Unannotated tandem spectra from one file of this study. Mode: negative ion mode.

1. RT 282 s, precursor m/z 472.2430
Mz <- c(120.012, 122.012, 171.062, 245.049, 255.227, 269.244, 279.232, 313.207, 365.109, 415.219, 436.195)
relInt <- c(0.64, 0.08, 0.07, 0.07, 0.77, 0.16, 1.00, 0.08, 0.07, 0.07, 0.08)

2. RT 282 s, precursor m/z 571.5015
Mz <- c(134.055)
relInt <- c(1.00)

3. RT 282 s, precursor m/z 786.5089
Mz <- c(171.095, 459.030, 695.289, 712.505, 726.519, 728.544, 740.453, 753.983, 786.498, 786.514)
relInt <- c(0.04, 0.04, 0.04, 0.09, 0.04, 0.09, 0.04, 0.04, 0.57, 1.00)

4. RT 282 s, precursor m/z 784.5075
Mz <- c(277.209, 277.225, 348.147, 660.408, 702.507, 722.505, 726.542, 732.514, 748.461)
relInt <- c(0.24, 0.24, 0.21, 0.21, 0.21, 0.21, 1.00, 0.75, 0.24)

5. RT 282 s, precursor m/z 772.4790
Mz <- c(142.063, 277.214, 281.234, 469.269, 712.502, 714.481, 720.535, 744.713, 772.489)
relInt <- c(0.04, 0.10, 0.10, 0.04, 0.05, 0.15, 0.10, 0.04, 1.00)

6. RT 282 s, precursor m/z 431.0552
Mz <- c(44.997, 57.034, 59.011, 61.985, 85.033, 89.025, 92.926, 135.026, 141.014, 147.036, 223.021)
relInt <- c(0.04, 0.05, 1.00, 0.10, 0.04, 0.05, 0.81, 0.04, 0.05, 0.04, 0.10)

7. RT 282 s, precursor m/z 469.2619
Mz <- c(59.012, 152.980, 194.996, 255.233, 268.971, 279.233, 323.086, 449.836, 451.242)
relInt <- c(0.03, 0.03, 0.03, 1.00, 0.03, 0.07, 0.03, 0.03, 0.75)

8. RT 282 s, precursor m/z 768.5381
Mz <- c(253.222, 255.222, 267.230, 277.221, 451.911, 710.743, 716.519, 716.594, 718.530, 768.544)
relInt <- c(0.02, 0.13, 0.02, 0.08, 0.02, 0.02, 0.10, 0.02, 1.00, 0.37)

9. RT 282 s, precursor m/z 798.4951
Mz <- c(277.209, 281.239, 669.452, 696.451, 738.499, 740.506, 740.533, 746.562, 748.568, 795.974)
relInt <- c(0.16, 0.16, 0.23, 0.16, 0.16, 0.31, 0.39, 1.00, 0.23, 0.08)

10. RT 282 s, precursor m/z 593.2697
Mz <- c(94.917, 152.994, 171.005, 238.993, 251.020, 253.007, 279.228, 280.235, 313.027, 433.221, 475.243, 503.238, 515.231, 530.233, 530.249, 548.242, 575.252, 593.276)
relInt <- c(0.02, 0.45, 0.08, 0.06, 0.02, 0.04, 0.30, 0.06, 0.04, 0.21, 0.08, 0.19, 0.08, 0.08, 0.06, 0.06, 0.06, 1.00)

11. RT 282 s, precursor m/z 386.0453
Mz <- c(59.012, 60.018, 61.985, 79.954, 238.089)
relInt <- c(0.67, 0.33, 1.00, 0.29, 0.29)

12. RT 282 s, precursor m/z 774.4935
Mz <- c(208.908, 253.216, 281.238, 281.254, 306.183, 325.191, 645.482, 672.460, 716.500, 716.512, 716.534, 744.442)
relInt <- c(0.21, 0.50, 0.50, 0.74, 0.21, 0.50, 0.24, 0.50, 0.50, 1.00, 0.74, 0.21)

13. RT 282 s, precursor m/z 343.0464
Mz <- c(44.999, 59.014, 61.988, 78.962, 135.032, 146.967, 203.037, 267.134, 283.266)
relInt <- c(0.02, 0.08, 0.11, 0.05, 0.02, 0.03, 0.11, 0.02, 1.00)

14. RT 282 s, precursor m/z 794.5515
Mz <- c(700.438, 736.500, 742.532, 744.529, 744.564, 744.594)
relInt <- c(0.07, 0.08, 0.38, 0.15, 1.00, 0.15)

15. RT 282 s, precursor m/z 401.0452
Mz <- c(45.001, 59.013, 61.989, 89.022, 100.000, 121.952, 191.010, 209.097)
relInt <- c(0.05, 0.81, 1.00, 0.06, 0.05, 0.05, 0.13, 0.05)

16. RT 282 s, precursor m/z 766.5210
Mz <- c(253.219, 279.220, 560.587, 672.514, 690.494, 714.500, 716.489, 716.519, 716.579, 728.436, 730.914)
relInt <- c(0.37, 0.08, 0.08, 0.08, 0.09, 0.18, 0.18, 1.00, 0.27, 0.09, 0.08)

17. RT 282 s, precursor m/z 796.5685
Mz <- c(238.089, 255.230, 277.203, 508.311, 728.561, 738.498, 744.542, 746.561)
relInt <- c(0.02, 0.09, 0.03, 0.03, 0.02, 0.09, 0.25, 1.00)

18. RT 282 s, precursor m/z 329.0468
Mz <- c(59.014, 61.993, 91.026, 92.930, 94.925, 135.985, 155.110, 167.036, 171.101, 183.137, 194.065, 199.102, 201.111, 221.151, 229.137, 229.154, 236.107, 269.220)
relInt <- c(0.53, 0.17, 0.17, 0.35, 0.53, 0.17, 0.35, 0.35, 0.35, 0.17, 0.35, 0.17, 0.53, 0.71, 0.17, 0.35, 1.00, 0.17)

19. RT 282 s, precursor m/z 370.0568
Mz <- c(61.986, 108.984, 112.000, 128.050, 277.135, 312.163)
relInt <- c(1.00, 0.10, 0.10, 0.09, 0.09, 0.10)

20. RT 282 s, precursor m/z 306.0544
Mz <- c(61.985)
relInt <- c(1.00)

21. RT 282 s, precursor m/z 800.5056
Mz <- c(279.233, 297.972, 460.302, 510.253, 646.382, 670.472, 699.487, 712.452, 726.538, 742.546, 772.549, 800.512)
relInt <- c(0.02, 0.02, 0.02, 0.02, 0.02, 0.04, 0.02, 0.02, 0.13, 0.05, 0.02, 1.00)

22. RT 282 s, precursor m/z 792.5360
Mz <- c(255.233, 279.223, 279.233, 384.475, 480.285, 645.426, 691.432, 716.547, 718.539, 740.506, 742.539, 754.530, 774.461)
relInt <- c(0.08, 0.03, 0.10, 0.02, 0.03, 0.03, 0.03, 0.05, 0.36, 0.08, 1.00, 0.03, 0.03)

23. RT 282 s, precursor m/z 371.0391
Mz <- c(59.009, 59.011, 61.982, 72.988, 80.964, 84.040, 111.016, 119.941, 135.961, 247.064, 289.171, 311.153, 311.292)
relInt <- c(0.27, 1.00, 0.05, 0.05, 0.77, 0.05, 0.05, 0.05, 0.05, 0.05, 0.05, 0.05, 0.11)

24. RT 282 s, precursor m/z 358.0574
Mz <- c(43.000, 59.012, 61.985, 61.988, 69.033, 85.008, 111.012, 116.019, 134.054, 173.013, 173.032, 197.995, 225.023, 251.946, 305.991, 313.032)
relInt <- c(0.08, 0.26, 0.35, 1.00, 0.09, 0.09, 0.09, 0.08, 0.09, 0.09, 0.18, 0.08, 0.08, 0.08, 0.08, 0.09)

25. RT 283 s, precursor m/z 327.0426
Mz <- c(59.009, 61.986, 74.989, 83.014, 97.023, 99.079, 131.082, 146.960, 173.020, 179.079, 197.119, 217.913, 223.122, 239.160, 284.111, 312.190)
relInt <- c(0.50, 1.00, 0.21, 0.24, 0.24, 0.24, 0.21, 0.21, 0.21, 0.24, 0.24, 0.21, 0.21, 0.24, 0.21, 0.21)

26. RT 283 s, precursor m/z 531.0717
Mz <- c(87.005, 113.058, 153.013, 165.008, 190.036, 201.033, 259.046, 277.211, 289.061, 317.214, 355.044, 377.064, 447.320, 455.227, 471.157, 471.163, 531.067)
relInt <- c(0.43, 0.43, 0.49, 0.43, 0.43, 0.49, 0.43, 1.00, 0.49, 0.43, 0.43, 0.49, 0.43, 0.49, 0.49, 0.49, 0.49)

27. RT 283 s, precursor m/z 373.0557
Mz <- c(44.997, 59.011, 71.011, 82.957, 87.005, 89.024, 101.022, 110.017, 113.022, 115.036, 117.018, 131.030, 149.043, 161.037, 161.040, 165.035, 177.039, 221.061)
relInt <- c(0.54, 1.00, 0.10, 0.06, 0.52, 0.22, 0.06, 0.06, 0.23, 0.06, 0.06, 0.10, 0.06, 0.10, 0.16, 0.10, 0.06, 0.10)

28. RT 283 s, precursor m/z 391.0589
Mz <- c(59.010, 85.022, 87.006, 94.918, 101.016, 111.023, 119.029, 155.030, 159.017, 167.029, 213.070, 349.171, 373.224)
relInt <- c(1.00, 0.33, 0.33, 0.33, 0.33, 0.33, 0.33, 0.29, 0.33, 0.29, 0.29, 0.29, 0.33)

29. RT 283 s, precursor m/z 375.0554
Mz <- c(44.996, 59.014, 71.015, 85.007, 87.006, 89.019, 101.026, 113.024, 179.047)
relInt <- c(0.26, 1.00, 0.05, 0.05, 0.21, 0.21, 0.11, 0.11, 0.11)

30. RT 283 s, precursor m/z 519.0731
Mz <- c(59.009, 129.017, 269.132, 326.177, 483.053, 491.104)
relInt <- c(1.00, 1.00, 0.88, 1.00, 1.00, 0.88)

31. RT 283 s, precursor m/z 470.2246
Mz <- c(120.012, 134.073, 255.237, 256.233, 277.220, 313.206, 313.216, 347.202, 356.277, 452.256, 470.228)
relInt <- c(1.00, 0.09, 0.11, 0.31, 0.85, 0.02, 0.04, 0.11, 0.04, 0.11, 0.07)

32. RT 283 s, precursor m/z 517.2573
Mz <- c(140.971, 177.035, 250.978, 265.162, 277.217, 303.210, 303.235, 464.970, 474.243, 517.261)
relInt <- c(0.09, 0.08, 0.08, 0.08, 1.00, 0.09, 0.18, 0.08, 0.09, 0.18)

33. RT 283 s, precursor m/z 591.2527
Mz <- c(140.054, 152.987, 199.165, 227.025, 254.220, 267.021, 277.213, 279.226, 280.227, 286.985, 313.010, 381.210, 413.215, 489.265, 501.223, 509.277, 509.309, 591.248)
relInt <- c(0.05, 0.54, 0.05, 0.06, 0.05, 0.06, 1.00, 0.29, 0.12, 0.05, 0.06, 0.05, 0.12, 0.06, 0.17, 0.59, 0.12, 0.23)

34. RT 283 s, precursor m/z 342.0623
Mz <- c(73.030, 92.928, 219.267, 222.012, 224.015)
relInt <- c(0.43, 0.49, 0.49, 1.00, 0.49)

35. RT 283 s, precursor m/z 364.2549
Mz <- c(61.987, 85.025, 94.975, 110.064, 139.019, 154.056, 302.274, 364.258)
relInt <- c(0.67, 0.33, 0.29, 0.33, 0.29, 0.67, 0.29, 1.00)

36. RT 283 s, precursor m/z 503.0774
Mz <- c(87.015, 101.022, 116.991, 139.008, 143.031, 152.991, 255.237, 262.995, 459.088, 466.849, 475.253)
relInt <- c(0.43, 0.49, 0.49, 0.49, 1.00, 0.49, 0.43, 0.49, 0.43, 0.49, 0.43)

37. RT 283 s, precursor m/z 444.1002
Mz <- c(86.023, 92.933, 111.022, 243.067, 259.069, 287.062, 314.098, 364.987, 399.093)
relInt <- c(0.15, 0.15, 0.30, 0.13, 0.15, 1.00, 0.13, 0.13, 0.15)

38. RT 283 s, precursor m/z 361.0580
Mz <- c(59.009, 59.011, 81.028, 109.013, 136.985, 213.041, 225.992, 271.142)
relInt <- c(0.30, 1.00, 0.13, 0.13, 0.13, 0.13, 0.15, 0.13)

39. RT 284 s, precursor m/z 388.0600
Mz <- c(59.007, 59.011, 60.015, 81.031, 85.029, 87.009, 101.015, 101.018, 109.022, 111.008, 113.022, 120.974, 124.007, 129.009, 141.028, 156.069, 159.022, 165.013)
relInt <- c(0.24, 0.75, 0.24, 0.21, 0.50, 0.50, 0.24, 0.75, 0.24, 0.24, 1.00, 0.21, 0.24, 0.24, 0.24, 0.21, 0.24, 0.24)

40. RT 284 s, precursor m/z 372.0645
Mz <- c(59.013, 60.017, 61.984, 141.049, 146.031, 195.054, 221.942)
relInt <- c(0.25, 0.12, 1.00, 0.11, 0.12, 0.12, 0.11)

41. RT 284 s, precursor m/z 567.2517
Mz <- c(78.947, 152.994, 238.978, 238.991, 253.214, 279.228, 313.027, 389.220, 407.216, 449.220, 477.218, 489.221, 504.239, 522.228, 522.251, 531.241, 549.245, 567.251)
relInt <- c(0.03, 0.53, 0.03, 0.11, 0.19, 0.05, 0.11, 0.05, 0.19, 0.11, 0.08, 0.05, 0.11, 0.03, 0.08, 0.05, 0.05, 1.00)

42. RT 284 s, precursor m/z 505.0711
Mz <- c(59.011, 96.957, 113.023, 117.018, 223.019, 272.785, 281.240, 291.185, 309.205, 312.074, 439.233, 467.253)
relInt <- c(1.00, 0.49, 0.49, 0.43, 0.49, 0.43, 0.49, 0.49, 0.43, 0.49, 0.43, 0.49)

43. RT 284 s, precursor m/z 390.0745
Mz <- c(59.009, 59.013, 82.067, 99.006, 101.023, 123.025, 197.057, 221.066, 284.125)
relInt <- c(0.49, 1.00, 0.43, 0.43, 1.00, 0.43, 0.43, 1.00, 0.43)

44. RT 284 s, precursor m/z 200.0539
Mz <- c(59.009, 79.952, 83.015)
relInt <- c(1.00, 1.00, 0.88)

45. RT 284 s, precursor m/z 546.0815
Mz <- c(61.988, 117.017, 126.017, 152.987, 215.082, 219.055, 271.046, 277.211, 354.075, 414.205, 466.348, 494.327, 528.222)
relInt <- c(1.00, 1.00, 0.88, 1.00, 0.88, 1.00, 0.88, 1.00, 1.00, 0.88, 0.88, 0.88, 1.00)

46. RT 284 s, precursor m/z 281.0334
Mz <- c(41.997, 42.999, 59.011, 76.969, 82.024, 85.025, 108.048, 110.023, 111.019, 112.032, 120.973, 140.030, 152.034, 153.024, 172.993, 200.051, 218.994, 243.058)
relInt <- c(0.59, 0.12, 0.06, 0.06, 0.09, 0.06, 0.06, 1.00, 0.63, 0.06, 0.22, 0.06, 0.12, 0.09, 0.06, 0.28, 0.15, 0.15)

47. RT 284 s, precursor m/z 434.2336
Mz <- c(42.996, 96.956, 120.010, 134.069, 145.985, 250.971, 311.198, 347.194, 362.893, 386.132)
relInt <- c(0.04, 0.05, 1.00, 0.04, 0.04, 0.04, 0.05, 0.05, 0.10, 0.04)

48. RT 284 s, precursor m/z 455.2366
Mz <- c(152.987, 227.198, 245.026, 381.197, 417.298)
relInt <- c(0.06, 1.00, 0.02, 0.04, 0.02)

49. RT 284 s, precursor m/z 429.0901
Mz <- c(44.995, 59.013, 72.999, 85.029, 111.017, 113.022, 129.030, 157.024, 177.184, 199.037, 204.044, 224.947, 229.016, 261.053, 269.042, 271.067, 277.129, 317.061)
relInt <- c(0.23, 0.45, 0.11, 0.34, 1.00, 0.34, 0.10, 0.23, 0.10, 0.34, 0.10, 0.23, 0.11, 0.10, 0.11, 0.23, 0.10, 0.98)

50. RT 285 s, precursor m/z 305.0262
Mz <- c(41.996, 59.010, 82.024, 92.927, 112.017, 125.004, 154.032, 195.078, 204.094, 226.055)
relInt <- c(0.49, 0.49, 0.49, 1.00, 0.49, 0.43, 0.43, 0.49, 0.43, 1.00)

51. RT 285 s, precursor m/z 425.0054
Mz <- c(59.006, 59.015, 180.074, 198.947, 289.147, 294.963, 348.109, 381.111, 388.860)
relInt <- c(0.49, 1.00, 0.43, 0.49, 0.43, 0.49, 0.43, 0.43, 0.49)

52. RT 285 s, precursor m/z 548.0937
Mz <- c(69.001, 105.018, 111.007, 141.009, 149.051, 161.037, 180.941, 189.141, 219.994, 259.914, 279.223, 279.230, 333.075, 351.090, 475.250, 502.093, 503.226, 530.246)
relInt <- c(0.29, 0.29, 0.33, 0.29, 0.29, 0.33, 0.29, 0.33, 0.33, 0.33, 0.33, 0.67, 1.00, 0.67, 0.33, 0.33, 0.67, 0.67)

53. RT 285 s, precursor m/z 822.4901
Mz <- c(236.130, 277.225, 285.096, 556.629, 644.436, 701.507, 748.569, 762.428, 770.566, 772.569, 792.419, 822.498)
relInt <- c(0.05, 0.06, 0.05, 0.05, 0.12, 0.05, 0.06, 0.05, 0.17, 0.51, 0.05, 1.00)

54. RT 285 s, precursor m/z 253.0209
Mz <- c(43.001, 57.972, 61.989, 111.045, 118.980, 120.976, 174.988, 180.945, 195.072, 198.950, 209.122)
relInt <- c(0.22, 0.03, 0.08, 0.03, 0.05, 0.11, 0.02, 0.11, 0.02, 1.00, 0.02)

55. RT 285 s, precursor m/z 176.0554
Mz <- c(71.024, 81.044, 132.040, 133.043, 133.051)
relInt <- c(0.13, 0.14, 0.14, 0.44, 1.00)

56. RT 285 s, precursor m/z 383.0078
Mz <- c(59.012, 100.002, 111.019, 131.068, 216.004, 224.004, 242.005, 256.002, 260.038, 262.122, 267.983, 281.848, 286.009, 304.015, 304.032, 325.169, 325.174, 329.014)
relInt <- c(0.41, 0.09, 1.00, 0.09, 0.09, 0.09, 0.10, 0.09, 0.30, 0.09, 0.10, 0.09, 0.20, 0.10, 0.20, 0.10, 0.20, 0.10)

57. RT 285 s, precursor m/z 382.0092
Mz <- c(111.019, 224.002, 259.047, 303.029, 319.892, 344.308)
relInt <- c(0.49, 0.43, 1.00, 0.49, 1.00, 0.43)

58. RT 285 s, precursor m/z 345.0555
Mz <- c(59.009, 59.014, 86.020, 92.925, 99.009, 101.021, 105.022, 109.026, 123.081, 127.066, 154.914, 221.055, 221.063, 223.093, 259.044, 265.192, 285.267)
relInt <- c(0.31, 1.00, 0.13, 0.31, 0.15, 0.47, 0.13, 0.15, 0.15, 0.13, 0.13, 0.15, 0.47, 0.15, 0.13, 0.13, 0.47)

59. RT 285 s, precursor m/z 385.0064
Mz <- c(42.999, 59.009, 59.012, 74.938, 80.963, 92.921, 98.030, 111.019, 145.925, 197.092, 224.939, 253.213, 280.742, 297.134, 315.096, 325.154, 349.192)
relInt <- c(0.15, 0.30, 1.00, 0.06, 0.90, 0.07, 0.06, 0.15, 0.06, 0.06, 0.07, 0.06, 0.06, 0.07, 0.06, 0.07, 0.06)

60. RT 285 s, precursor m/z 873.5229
Mz <- c(92.930, 159.026, 417.231, 695.467, 781.444, 855.497, 855.517, 873.519)
relInt <- c(0.03, 0.03, 0.03, 1.00, 0.03, 0.16, 0.13, 0.58)

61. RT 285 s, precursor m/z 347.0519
Mz <- c(59.012, 61.987, 92.046, 122.981, 169.068, 244.065, 285.229)
relInt <- c(1.00, 0.49, 0.43, 0.49, 0.49, 0.49, 0.43)

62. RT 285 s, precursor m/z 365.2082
Mz <- c(44.996, 59.012, 97.033, 111.045, 143.054, 155.026, 171.096, 201.104, 229.139, 277.065, 289.168, 328.913, 329.221)
relInt <- c(0.04, 1.00, 0.04, 0.04, 0.04, 0.08, 0.08, 0.04, 0.04, 0.04, 0.04, 0.04, 0.13)

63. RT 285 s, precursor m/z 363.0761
Mz <- c(44.995, 59.013, 101.019, 113.013, 113.021, 125.090, 127.015, 139.014, 142.967, 157.019, 157.029, 199.039, 223.060, 245.035, 275.061, 317.064, 317.079, 327.207)
relInt <- c(0.20, 0.80, 0.20, 0.20, 0.60, 0.20, 0.40, 0.40, 0.20, 0.20, 0.40, 0.40, 0.40, 0.60, 0.40, 1.00, 0.60, 0.40)

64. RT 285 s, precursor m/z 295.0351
Mz <- c(41.000, 59.009, 59.012, 68.994, 101.025, 126.999, 161.983, 177.023, 185.982, 235.176, 254.936)
relInt <- c(0.20, 0.60, 1.00, 0.17, 0.17, 0.17, 0.20, 0.17, 0.20, 0.20, 0.17)

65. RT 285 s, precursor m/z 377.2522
Mz <- c(44.996, 78.949, 97.028, 166.024, 270.109, 313.203, 332.057)
relInt <- c(1.00, 1.00, 0.88, 0.88, 0.88, 0.88, 1.00)

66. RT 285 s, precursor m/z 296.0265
Mz <- c(41.996, 43.000, 59.010, 76.977, 87.001, 112.022, 120.970, 120.976, 138.976, 138.989, 162.980, 196.002, 223.945)
relInt <- c(0.33, 0.67, 0.33, 0.29, 0.29, 0.33, 0.33, 0.67, 0.33, 1.00, 0.33, 0.29, 0.29)

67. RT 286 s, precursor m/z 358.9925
Mz <- c(59.011, 111.019, 127.045, 154.942, 175.041, 180.946, 198.951, 209.107, 222.952, 233.034, 258.908, 271.131, 276.963, 294.954, 323.262)
relInt <- c(1.00, 0.09, 0.09, 0.10, 0.09, 0.21, 0.92, 0.09, 0.21, 0.10, 0.10, 0.09, 0.21, 0.10, 0.09)

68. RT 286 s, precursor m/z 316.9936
Mz <- c(111.077, 136.031, 150.043, 181.005, 189.008, 260.919)
relInt <- c(1.00, 1.00, 0.88, 0.88, 1.00, 1.00)

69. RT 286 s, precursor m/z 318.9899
Mz <- c(59.011, 87.002, 92.925, 111.082, 128.995, 135.023, 144.869, 159.072, 163.033, 235.021, 247.044, 283.112)
relInt <- c(1.00, 0.33, 0.67, 0.33, 0.29, 0.33, 0.67, 0.29, 1.00, 0.33, 0.33, 0.33)

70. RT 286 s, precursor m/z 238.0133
Mz <- c(57.033, 59.012, 60.014, 71.010, 72.021, 87.007, 113.020, 196.047)
relInt <- c(0.04, 1.00, 0.12, 0.04, 0.04, 0.08, 0.04, 0.04)

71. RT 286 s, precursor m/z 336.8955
Mz <- c(43.001, 44.996, 59.012, 71.009, 75.011, 85.026, 89.013, 101.018, 111.006, 119.033, 161.037, 259.129, 279.223, 295.104, 301.211)
relInt <- c(0.03, 0.17, 1.00, 0.03, 0.03, 0.03, 0.03, 0.07, 0.03, 0.07, 0.03, 0.03, 0.03, 0.03, 0.03)

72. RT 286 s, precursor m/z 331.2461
Mz <- c(47.010, 59.018, 135.038, 154.029, 199.045, 220.146, 225.074, 236.100, 257.918, 258.913, 259.916, 313.228, 329.235, 331.247)
relInt <- c(0.02, 0.02, 0.02, 0.02, 0.02, 0.02, 0.02, 0.02, 0.05, 0.31, 0.05, 0.07, 0.05, 1.00)

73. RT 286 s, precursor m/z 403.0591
Mz <- c(59.010, 72.942, 99.042, 135.021, 194.019, 320.990, 356.989)
relInt <- c(1.00, 0.17, 0.20, 0.17, 0.17, 0.17, 0.17)

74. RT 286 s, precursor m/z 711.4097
Mz <- c(253.174, 255.255, 278.233, 373.051, 589.305, 632.397, 634.396, 634.413, 647.106, 659.398, 661.410, 693.385)
relInt <- c(0.09, 0.09, 0.18, 0.08, 0.08, 0.18, 0.27, 0.45, 0.08, 0.27, 1.00, 0.08)
